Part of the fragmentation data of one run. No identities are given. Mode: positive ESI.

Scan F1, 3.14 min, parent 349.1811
      Mass        int
  199.1303         26
  200.1342          5
  288.2156          6
  289.2137          2
  303.1762          2
  349.1811        100

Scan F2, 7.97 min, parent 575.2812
      Mass        int
  455.3321         10
  495.3232          6
  575.2801        100

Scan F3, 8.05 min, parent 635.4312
      Mass        int
  633.3310         13
  635.4319        100

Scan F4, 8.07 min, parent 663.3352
      Mass        int
  543.3895          6
  563.3984          2
  663.3350        100

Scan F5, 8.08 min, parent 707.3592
      Mass        int
  587.4042          2
  605.4224          3
  606.4257          5
  607.4261          3
  707.3606        100

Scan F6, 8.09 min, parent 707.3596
      Mass        int
  587.4103          4
  605.4197          2
  606.4248          4
  607.4354          4
  707.3593        100

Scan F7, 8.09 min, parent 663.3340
      Mass        int
  133.0890          4
  543.3799          8
  663.3340        100

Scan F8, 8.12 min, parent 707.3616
      Mass        int
  587.4101          4
  605.4327          4
  707.3611        100

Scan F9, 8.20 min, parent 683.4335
      Mass        int
  605.4352          5
  683.4307        100

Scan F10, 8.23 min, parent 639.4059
      Mass        int
  639.4060        100

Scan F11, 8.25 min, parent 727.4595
      Mass        int
  727.4558        100

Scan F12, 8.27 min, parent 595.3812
      Mass        int
  509.2701          5
  595.3807        100

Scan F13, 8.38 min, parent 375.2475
      Mass        int
  249.1066          7
  283.2590         19
  284.2617         13
  375.2472        100

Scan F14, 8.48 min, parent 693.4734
      Mass        int
  693.4721        100

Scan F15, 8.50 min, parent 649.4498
      Mass        int
  133.0877          2
  649.4480        100

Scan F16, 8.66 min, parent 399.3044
      Mass        int
  309.2737         10
  310.2773          8
  399.3052        100

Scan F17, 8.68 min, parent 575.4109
      Mass        int
  575.4100        100

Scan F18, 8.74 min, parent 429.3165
      Mass        int
   95.0893          2
  142.9372          4
  311.2911        100
  312.2968         25
  313.2963          5
  324.3238          3
  427.2086         11
  429.3165         22

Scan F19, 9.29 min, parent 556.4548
      Mass        int
  183.0972          6
  201.1099         66
  202.1142         12
  311.2906        100
  312.2960         21
  556.4548         23

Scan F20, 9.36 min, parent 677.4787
      Mass        int
  677.4770        100

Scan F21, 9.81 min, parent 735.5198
      Mass        int
  735.5202        100
  735.7004          5

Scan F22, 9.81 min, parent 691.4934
      Mass        int
  691.4948        100

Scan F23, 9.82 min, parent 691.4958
      Mass        int
  133.0891          1
  691.4949        100

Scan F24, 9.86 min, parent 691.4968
      Mass        int
  691.4951        100
  691.6180          4

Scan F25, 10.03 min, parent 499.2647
      Mass        int
  142.9381         20
  419.3116          4
  496.3263          4
  499.2655        100

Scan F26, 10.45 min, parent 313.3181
      Mass        int
  270.3105         11
  313.3174        100

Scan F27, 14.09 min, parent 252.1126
      Mass        int
  117.0686          4
  131.0749          4
  132.0788         10
  133.0891         13
  134.0955         18
  144.0781          7
  145.0870          7
  146.0936         17
  148.1106          4
  158.0954          6
  159.1018          8
  160.1102         15
  176.1414        100
  177.1448          9
  184.0490         10
  194.0694          4
  212.0804          5
  252.1121         78

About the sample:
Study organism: Homo sapiens
Acquired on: maXis
Sample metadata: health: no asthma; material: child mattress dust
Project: Mattress Dust
